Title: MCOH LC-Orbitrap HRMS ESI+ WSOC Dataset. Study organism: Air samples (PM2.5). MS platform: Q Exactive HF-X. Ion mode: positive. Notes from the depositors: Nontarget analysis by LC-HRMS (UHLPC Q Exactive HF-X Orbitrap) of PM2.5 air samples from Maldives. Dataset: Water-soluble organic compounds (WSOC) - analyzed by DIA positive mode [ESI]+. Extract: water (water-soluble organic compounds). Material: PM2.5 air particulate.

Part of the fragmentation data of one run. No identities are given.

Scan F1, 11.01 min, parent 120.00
m/e	relative abundance
50.0155	10
51.0233	9
53.0025	10
53.0389	16
55.0182	7
55.0545	100
56.0498	7
57.0338	7
57.0702	19
58.0290	7
58.0654	30
59.0732	22
60.0446	28
62.9293	8
63.0231	6
65.0387	22
67.0544	26
69.0336	6
69.0700	12
70.0652	5
79.0590	32
80.0543	5
81.0773	16
83.0931	19
91.0594	42
92.0547	8
93.0741	11
95.0535	16
95.0899	8
96.0488	6
100.0791	13
103.0566	5
105.0460	10
105.0711	20
114.0914	6
118.0863	17

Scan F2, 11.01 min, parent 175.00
m/e	relative abundance
51.0233	9
53.0025	5
53.0389	15
55.0546	64
56.0498	7
65.0387	19
67.0544	8
69.0700	6
73.0760	5
77.0409	11
79.0591	23
81.0773	99
82.0807	7
83.0931	100
84.0956	7
91.0594	24
93.0742	17
95.0535	13
96.0852	5
97.0682	9
98.0998	24
100.1155	14
105.0460	7
105.0712	15
107.0868	35
112.0757	10
114.0914	38
114.1278	88
115.0543	5
115.1311	7
116.1071	6
119.0856	7
133.1012	38
135.1168	17
138.1278	9
161.0961	14

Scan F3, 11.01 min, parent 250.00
m/e	relative abundance
53.0389	26
55.0182	17
55.0545	54
59.0494	17
59.0606	93
65.0387	25
67.0544	21
69.0700	14
71.0492	10
77.0409	20
79.0590	43
81.0773	63
83.0930	23
91.0594	40
93.0741	14
95.0535	27
95.0898	12
96.0851	10
97.0681	100
98.0998	19
100.1155	13
105.0460	14
105.0711	11
107.0868	15
109.0648	12
111.0440	14
115.0543	18
119.0856	10
123.0805	12
128.0621	11
133.1012	10
141.0911	14
155.1066	32
178.1591	30
180.1747	20
196.1696	11

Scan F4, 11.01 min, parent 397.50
m/e	relative abundance
53.0389	3
55.0182	3
55.0546	12
56.0498	4
59.0606	100
60.0640	2
65.0388	2
67.0544	5
69.0336	2
69.0700	3
71.0492	2
79.0591	11
81.0773	11
83.0567	2
83.0931	4
89.0658	3
91.0595	8
93.0742	3
95.0535	4
95.0899	2
96.0852	2
97.0682	3
98.0998	6
100.1155	7
105.0712	4
109.0649	2
114.0914	3
115.0543	3
128.0621	2
133.0859	2
180.1747	9
196.1697	3
298.2013	4
310.2012	3

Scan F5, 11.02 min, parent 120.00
m/e	relative abundance
50.0155	10
51.0233	10
53.0025	9
53.0389	16
55.0182	8
55.0545	100
56.0498	7
56.0579	5
57.0338	7
57.0702	16
58.0290	8
58.0654	30
59.0732	18
60.0446	26
62.9292	6
65.0387	21
67.0544	27
69.0336	7
69.0448	5
69.0700	11
79.0590	30
80.0543	5
81.0773	18
83.0930	18
91.0594	45
92.0547	6
93.0742	11
95.0535	18
95.0898	7
96.0489	5
100.0791	14
103.0566	5
105.0460	10
105.0711	18
114.0914	7
118.0863	16

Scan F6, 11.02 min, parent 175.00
m/e	relative abundance
51.0233	9
53.0389	16
55.0545	67
56.0498	8
65.0387	20
67.0544	8
73.0760	6
77.0409	12
79.0590	24
81.0772	87
82.0807	6
83.0930	100
84.0956	7
91.0594	26
93.0741	19
95.0535	15
96.0851	6
97.0681	10
98.0998	24
100.1155	14
105.0460	7
105.0711	17
107.0868	39
109.1012	6
112.0757	11
114.0914	42
114.1277	90
115.0543	6
115.1311	6
116.1070	7
119.0856	8
121.1012	5
133.1012	45
135.1168	20
138.1277	10
161.0961	18

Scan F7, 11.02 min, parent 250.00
m/e	relative abundance
53.0389	23
55.0182	15
55.0546	47
59.0494	17
59.0606	100
65.0387	23
67.0544	19
69.0700	13
77.0409	19
79.0590	43
81.0773	76
83.0930	21
85.0716	10
91.0594	39
93.0742	14
95.0535	26
95.0899	13
97.0681	83
98.0998	25
99.0475	10
100.1155	11
105.0460	14
105.0711	13
107.0868	15
109.0649	11
111.0441	12
115.0543	19
115.0754	10
119.0857	10
123.0805	11
128.0621	12
141.0911	19
155.1067	24
178.1591	25
180.1747	25
196.1696	10

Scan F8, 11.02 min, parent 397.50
m/e	relative abundance
53.0389	3
55.0182	3
55.0546	11
56.0498	3
59.0606	100
60.0640	2
67.0544	5
69.0336	3
69.0700	3
71.0492	2
79.0591	10
81.0773	11
83.0567	2
83.0931	3
89.0658	3
91.0595	8
93.0742	3
95.0535	4
96.0852	2
97.0682	2
98.0998	6
100.1155	9
105.0712	4
114.0914	3
115.0543	2
133.0859	3
180.1747	10
196.1696	3
298.2013	5
310.2011	3

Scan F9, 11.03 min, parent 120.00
m/e	relative abundance
50.0155	8
51.0233	10
53.0026	8
53.0389	16
55.0182	8
55.0546	100
56.0498	6
56.0579	5
57.0338	7
57.0702	14
58.0290	6
58.0654	29
59.0732	20
60.0446	24
62.9292	6
63.0231	5
65.0387	20
67.0544	27
69.0336	6
69.0448	5
69.0700	11
70.0652	5
79.0590	29
81.0773	17
83.0931	16
91.0594	42
92.0547	6
93.0742	10
95.0535	14
95.0899	7
100.0791	15
103.0566	5
105.0460	10
105.0712	17
114.0914	6
118.0863	15

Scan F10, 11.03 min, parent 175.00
m/e	relative abundance
51.0233	9
53.0026	6
53.0389	14
55.0545	66
56.0498	9
65.0387	20
67.0544	10
69.0700	6
73.0761	6
77.0409	12
79.0590	23
81.0773	70
83.0931	100
84.0956	7
91.0594	26
93.0742	18
95.0535	16
95.0899	7
96.0852	6
97.0681	11
98.0998	22
100.1155	18
105.0460	6
105.0712	18
107.0868	40
109.1012	6
112.0757	14
114.0914	42
114.1278	63
115.0543	6
116.1070	6
119.0856	7
133.1012	42
135.1168	18
138.1278	10
161.0961	16

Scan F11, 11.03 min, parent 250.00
m/e	relative abundance
53.0389	22
55.0182	12
55.0546	42
57.0338	10
59.0494	15
59.0606	100
65.0387	23
67.0544	18
69.0700	11
71.0492	10
77.0409	18
79.0590	37
81.0773	71
83.0931	19
91.0594	35
93.0742	12
95.0535	23
95.0899	13
97.0681	60
98.0998	19
99.0475	9
100.1155	10
101.0621	9
105.0460	12
105.0712	12
107.0868	12
109.0649	9
115.0543	17
115.0754	11
119.0856	10
123.0805	10
128.0621	10
141.0910	15
155.1067	17
178.1591	16
180.1747	21

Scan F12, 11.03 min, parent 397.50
m/e	relative abundance
53.0389	3
55.0182	3
55.0545	11
56.0498	3
59.0606	100
60.0640	2
65.0387	2
67.0544	5
69.0336	3
69.0700	3
71.0492	2
79.0590	10
81.0773	11
83.0567	3
83.0931	4
89.0658	3
91.0594	8
93.0742	3
95.0535	4
96.0852	3
97.0682	3
98.0998	6
99.0475	2
100.1155	10
101.0621	2
105.0712	4
109.0649	2
114.0914	3
115.0543	3
128.0621	2
133.0858	2
180.1747	10
196.1696	4
298.2012	4
310.2010	4
